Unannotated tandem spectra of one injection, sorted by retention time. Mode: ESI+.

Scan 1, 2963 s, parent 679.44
strong (>30%): 340.3559 511.2585 567.3210 605.3724 623.3837
medium (5-30%): 184.0726 439.2010 495.2632 549.3099 551.3265 661.4357 679.4451
weak (<5%): 185.0755 417.2162 455.1953 493.2472 607.3878

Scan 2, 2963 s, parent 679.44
strong (>30%): 623.3699
medium (5-30%): 340.3684 567.3195 607.3632 661.4594
weak (<5%): 551.3174 605.4271

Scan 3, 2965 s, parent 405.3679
strong (>30%): 293.2369
medium (5-30%): 294.1692 387.3227
weak (<5%): 247.1403 347.3838 363.4194 377.4309

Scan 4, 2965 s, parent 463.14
strong (>30%): 149.0227 341.0173 342.0175 351.3224 359.0291 360.0274 430.0893
medium (5-30%): 109.0993 150.0262 220.0269 322.1164 422.2374

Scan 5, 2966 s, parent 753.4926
strong (>30%): 146.9812 184.0726 570.4553
medium (5-30%): 185.0758 547.4685 548.4721 569.4519 649.4268 694.4453
weak (<5%): 91.9473 98.0506 120.1265 135.1188 135.1256 147.9839 205.0265 287.2796 426.0113 559.9481 563.4853 615.1138 693.4323

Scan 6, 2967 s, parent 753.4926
strong (>30%): 693.4915 694.4866
medium (5-30%): 184.0574 569.4659 570.5341 695.4739 707.5381 735.6674
weak (<5%): 185.1104 361.3607 364.2448 379.4221 392.4821 525.9818 612.6146 648.5087 649.4482 655.5844 679.4005 680.4492 690.6483 697.4484 705.5925 706.6217 721.7527 723.5995 734.7319 736.4410

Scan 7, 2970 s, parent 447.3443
strong (>30%): 141.1293 289.1090 307.1904 431.0958
medium (5-30%): 99.1163 149.0501
weak (<5%): 167.0713 181.1227 287.1578 343.1814 391.3645

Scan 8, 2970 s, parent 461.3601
strong (>30%): 85.1064 99.0739 141.1291 155.1505 289.1096 303.1270 307.2085
medium (5-30%): 83.0644 149.0061 321.2216
weak (<5%): 167.0422 275.2434 306.1593 443.3703

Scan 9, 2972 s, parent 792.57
strong (>30%): 607.5769
medium (5-30%): 184.0263 605.5886 606.6368 651.5770 774.5714
weak (<5%): 227.2573 283.1252 612.5943 775.6036

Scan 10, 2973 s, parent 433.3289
strong (>30%): 85.0986 127.1110 141.0896 149.0239 275.1522 289.0939 293.2240 307.2091 345.0561 415.4166
medium (5-30%): 274.2710 321.1079 343.0541 344.0371 349.3401 363.2242 375.3709 377.3495 416.2146
weak (<5%): 109.1474 123.0541 137.1408 139.1526 163.1790 165.1981 265.2793 323.1492 335.3863

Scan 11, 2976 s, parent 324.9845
strong (>30%): 267.2459 307.3531
medium (5-30%): 123.1302 125.1595 227.2827 266.2795 269.1913 279.2140 280.2195 282.2864 289.2358 293.2990 306.3052
weak (<5%): 113.1551 139.1811 171.1790 173.1713 191.1530 197.2310 211.1855 213.1709 224.2576 225.2363 226.1949 237.1974 265.2108 268.3346 308.3474

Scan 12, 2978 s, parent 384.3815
strong (>30%): 384.3838
medium (5-30%): 212.2364 354.3717
weak (<5%): 216.2308 254.2457 268.2996 296.3290 326.3772 327.0763 328.0801 366.3740

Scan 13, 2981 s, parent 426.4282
strong (>30%): 384.3816 396.4179 426.4287
medium (5-30%): 114.0907 308.3294 324.3616 326.3754 340.3540 366.3710 378.4087 408.4165
weak (<5%): 95.0849 104.0703 104.0911 109.0998 116.1056 146.0803 247.0360 346.9057 356.3870 380.3883 412.8117

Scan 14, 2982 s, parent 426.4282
strong (>30%): 366.3633 384.3779 396.4036 408.4269 409.3564
medium (5-30%): 370.3477 380.3940 391.4832 426.4281
weak (<5%): 146.1751 286.1733 323.2287 325.3889 339.4130 340.3742 352.3870 356.3868 367.4471 368.3770 369.3341 373.4600 381.3947 394.4645 395.3658 397.4568 410.2016

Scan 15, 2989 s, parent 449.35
strong (>30%): 141.1348 142.1465 290.1951 291.1939 431.4477 433.1308
medium (5-30%): 99.1240 123.1370 143.1441 149.1080 150.0380 151.1609 289.1117 308.2237 309.2527 361.4374 391.3891 413.4787 432.1791
weak (<5%): 111.1031 137.1440 165.2149 179.1677 193.1463 207.2645 307.2456 393.4198 403.4911

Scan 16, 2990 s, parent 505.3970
strong (>30%): 487.4890
medium (5-30%): 447.3548 449.3645 469.6722 488.4905
weak (<5%): 123.0795 165.2136 193.1689 207.1182 225.2044 237.1614 238.2549 260.1630 305.3040 323.6982 333.3883 347.4284 375.3787 394.3641 403.4245 431.5235 434.3341 448.2923 459.3842 460.0166 470.3119 490.5770 497.0770

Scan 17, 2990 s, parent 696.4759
strong (>30%): 184.0726 363.1721 364.1746 365.1780 528.2556 529.2589 584.3177 585.3233 641.3834
medium (5-30%): 221.1536 222.1554 309.2773 340.0054 420.2374 421.2401 472.1920 473.1992 481.2430 496.2614 511.2562 512.2642 537.3012 538.3170 567.3116 568.3231 593.3679 640.3769 649.4262

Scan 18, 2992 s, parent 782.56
strong (>30%): 184.0357
medium (5-30%): 185.0346 186.0063 641.6667
weak (<5%): 304.1089 341.3287 479.3538 527.3928 649.5482 695.5627 723.6486 764.6553

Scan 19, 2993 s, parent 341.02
strong (>30%): 341.0161
medium (5-30%): 324.9852
weak (<5%): 95.0848 109.1007 285.2782

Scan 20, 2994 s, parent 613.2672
strong (>30%): 594.5854 596.0121
medium (5-30%): 239.2025 339.9325 557.3958
weak (<5%): 165.1176 183.0191 221.2184 263.0518 295.1992 327.2980 338.3549 354.7465 356.1046 357.1195 442.4895 452.4187 453.2737 483.4756 501.5010 539.3782 555.5458 566.5648 577.5658 578.5131 596.7816 604.4858

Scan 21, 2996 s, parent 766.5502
strong (>30%): 625.5521 679.4937 749.5955
medium (5-30%): 184.0344 375.2409 579.6298 581.6422 624.8972 668.6353 707.6113 708.7459 747.8424 748.6620
weak (<5%): 185.1279 217.1902 311.2511 341.3589 372.3647 377.2814 392.3796 498.3669 503.4836 580.8948 623.6052 647.5958 666.5715 706.8085 720.6480

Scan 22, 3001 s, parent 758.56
strong (>30%): 184.0428
medium (5-30%): 185.0300 186.0139
weak (<5%): 281.0643 339.9523 503.1408 573.5936 617.6426 740.5627 741.5922

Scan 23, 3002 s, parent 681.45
strong (>30%): 550.3141 551.3167 607.3791 663.4421
medium (5-30%): 494.2509 495.2555 496.2682 497.2694 512.2607 513.2651 549.3099 553.3325 569.3291 606.3765
weak (<5%): 439.1950 440.2042 441.2082 475.2581 493.2489 552.3302 568.3251 605.3742 609.3982 624.3854 625.3911 661.4316

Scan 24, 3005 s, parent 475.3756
strong (>30%): 289.0818 303.1752 307.1533 321.1665 419.1932 457.4743
medium (5-30%): 83.0804 99.1235 113.1535 149.1009 155.1186 317.2807 335.2317 363.2343 391.3807 405.4028 417.3482 458.4144
weak (<5%): 97.1073 123.1161 135.0981 163.1246 167.1246 347.4312 349.3923 377.4518 429.4721 439.5151

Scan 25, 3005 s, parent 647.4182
strong (>30%): 647.4199
medium (5-30%): 535.2953 591.3578
weak (<5%): 423.1718 479.2330

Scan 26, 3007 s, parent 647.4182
strong (>30%): 591.3888
medium (5-30%): 479.2296 535.2870
weak (<5%): 423.2412 480.2354 536.3679 592.5021 629.5922

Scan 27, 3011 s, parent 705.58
strong (>30%): 184.0726
medium (5-30%): 185.0761 186.0768
weak (<5%): 124.9992

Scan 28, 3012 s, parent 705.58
strong (>30%): 184.0668
medium (5-30%): 185.0722 186.0654 687.6211
weak (<5%): 686.6321

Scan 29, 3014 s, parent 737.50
strong (>30%): 184.0430 552.6329 679.5170
medium (5-30%): 185.0558 551.6553 625.6028 639.5974 661.5833 677.6925 678.6450 681.5708 691.6035 719.5163 720.5597
weak (<5%): 409.4474 481.7037 482.4880 503.4982 522.8103 535.4669 596.6102 646.3173 652.7192 663.5166 674.7195 680.5540 701.9717 707.2734

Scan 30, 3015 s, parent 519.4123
strong (>30%): 501.4929
medium (5-30%): 463.3404 473.5158 483.5561 502.4875
weak (<5%): 123.1238 137.1751 151.1927 165.1272 179.0768 209.1207 235.2257 333.3159 389.3766 393.3664 407.2723 421.4287 431.4655 432.5034 443.4891 445.4603 459.4792 461.3723 475.4258 489.5713 491.4201 510.6790 511.3996

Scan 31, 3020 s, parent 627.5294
strong (>30%): 341.3528
medium (5-30%): 269.1997 339.3307 610.0588
weak (<5%): 253.2509 265.2484 271.2308 340.1966 342.2402 343.3626 371.3618 376.2731 377.2606 395.3223 503.5594 571.5372

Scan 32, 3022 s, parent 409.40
strong (>30%): 95.0848 97.1005 109.1005 111.1162 123.1161 125.1321 137.1317 149.1317 163.1478 391.3930
medium (5-30%): 97.0637 99.0798 111.0800 121.1005 125.0952 135.1160 139.0744 139.1105 151.1480 153.1259 165.1627 167.1423 181.1569 191.1785 205.1941 366.4099 367.2244 373.3804

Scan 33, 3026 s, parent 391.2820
strong (>30%): 113.0996 149.0244 279.1203
medium (5-30%): 167.0452 261.0633 373.4026
weak (<5%): 123.0895 125.0939 137.1675 163.1236 191.1643 205.2365 233.1546 335.3847

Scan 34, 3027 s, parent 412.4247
strong (>30%): 394.4340
medium (5-30%): 301.3041 395.4326
weak (<5%): 141.1409 270.3285 338.3641 351.3520 366.4350 377.4594 382.3705

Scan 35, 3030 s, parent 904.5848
strong (>30%): 309.3167 886.6446 887.6936
medium (5-30%): 227.1184 299.3209 341.2787 397.1258 478.3349 521.1956 529.4685 551.4846 599.5007 611.6868 627.6691 629.7047 644.7686 681.6237 709.3401 733.2589 791.7108 844.8251 845.7678 846.7490 866.0445 868.6199 869.7897 874.8427 878.2233

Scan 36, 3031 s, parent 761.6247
strong (>30%): 184.0241 576.5274
medium (5-30%): 185.0912 309.3544 483.3680 523.2914 575.4798 577.6039 621.6093 673.3860 702.5473 703.5688 726.6121 743.7615 744.7172
weak (<5%): 227.1714 305.2363 408.4594 422.7686 486.2952 588.8504 597.6705 620.5674 704.3221 705.5322 719.5829 738.6496 751.0928

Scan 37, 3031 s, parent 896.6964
strong (>30%): 227.1998 283.2622
medium (5-30%): 255.2310
weak (<5%): 95.0849 199.1687 311.2931

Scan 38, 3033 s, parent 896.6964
strong (>30%): 227.1952 283.2480
medium (5-30%): 255.1869 311.3709 879.7645
weak (<5%): 199.1011 228.2223 271.1972 284.2633 299.3299 327.2551 359.2559 415.4187 711.7259 878.8564

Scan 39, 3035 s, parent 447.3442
strong (>30%): 141.1257 289.1197 307.1877 431.1019
medium (5-30%): 99.1199 149.0438
weak (<5%): 307.8217 343.1273

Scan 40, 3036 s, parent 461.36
strong (>30%): 99.1088 141.1297 289.0844 303.1382
medium (5-30%): 85.1080 149.0773 195.1598 307.2057 321.3084 443.4955 445.2173
weak (<5%): 97.1337 167.1389 177.1298 301.2954 304.0089 339.3188 389.4508 405.4251 444.5340

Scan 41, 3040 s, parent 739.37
strong (>30%): 598.4992 722.4023
medium (5-30%): 721.7603
weak (<5%): 184.0749 365.4474 383.3498 597.5246 647.4960 648.5473 681.5492 720.4666

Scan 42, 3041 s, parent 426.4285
strong (>30%): 384.3822 396.4179 408.4183 426.4285
medium (5-30%): 378.4073
weak (<5%): 97.0993 102.0273 104.0705 116.0700 146.0810 165.9736 189.7829 266.2841 282.2270 321.9399 326.3763 339.3508 350.8929 356.3776 366.4093 398.4337

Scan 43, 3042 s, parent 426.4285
strong (>30%): 396.4765 408.4738 409.4316
medium (5-30%): 380.4171 391.4302
weak (<5%): 146.1383 203.0393 255.3005 269.3319 272.2552 295.9882 297.2914 313.3551 339.3952 352.3845 370.0383 381.9041 390.3584

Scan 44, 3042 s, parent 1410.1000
strong (>30%): 703.6193 704.6311 706.5980 707.5590 889.5968 890.6157
medium (5-30%): 705.8032 720.5855 887.7584
weak (<5%): 685.6339 686.5905 717.5598 718.5835 721.6065 809.6875 830.6096 886.6580

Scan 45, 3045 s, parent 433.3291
strong (>30%): 85.0935 127.1128 141.1128 275.0611 289.0947 293.1226 345.0009 415.3563
medium (5-30%): 99.0389 137.1439 149.0967 167.0468 191.2035 307.1967 321.2021 342.9190 344.0407 346.1559 363.0711 375.4348 377.3996 416.3315
weak (<5%): 109.0637 205.1886 279.2104 335.2218 349.3541 397.4675

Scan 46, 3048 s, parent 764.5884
strong (>30%): 579.5468 623.4692 706.5394
medium (5-30%): 184.0415 577.5601 578.6652
weak (<5%): 688.5958 746.4503 747.6299

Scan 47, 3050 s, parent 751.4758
strong (>30%): 705.5014
medium (5-30%): 184.0399 647.4708
weak (<5%): 185.1199 610.5633 703.7834 733.7658

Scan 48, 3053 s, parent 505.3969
strong (>30%): 487.4481 488.4856
medium (5-30%): 270.2534 432.4375 445.3225 449.4071 460.5626
weak (<5%): 121.0589 161.9734 177.1376 179.1206 203.2576 265.2819 267.2953 277.2137 319.3132 333.3603 345.3119 347.2890 379.2787 393.2737 417.4728 446.1883 447.5357 459.7101 477.3962 486.4189 489.2293

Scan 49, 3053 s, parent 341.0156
strong (>30%): 341.0163
medium (5-30%): 324.9851
weak (<5%): 95.0849 109.1009 326.9660

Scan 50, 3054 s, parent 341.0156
strong (>30%): 324.9959 326.0336
medium (5-30%): 267.3154 281.2878 285.3107 323.3350
weak (<5%): 111.0918 299.3539 327.1317

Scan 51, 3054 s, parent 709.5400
strong (>30%): 184.0725 185.0760
medium (5-30%): 186.0767
weak (<5%): 124.9989 187.0806

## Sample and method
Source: Homo sapiens
MS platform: LTQ Orbitrap Velos
Study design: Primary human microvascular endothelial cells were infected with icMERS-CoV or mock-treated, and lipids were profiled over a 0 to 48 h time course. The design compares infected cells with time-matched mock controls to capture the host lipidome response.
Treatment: mock infection
Extract: MPLEx chloroform phase (lipids)
Method: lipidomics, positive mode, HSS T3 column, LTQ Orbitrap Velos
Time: 0 h
Material: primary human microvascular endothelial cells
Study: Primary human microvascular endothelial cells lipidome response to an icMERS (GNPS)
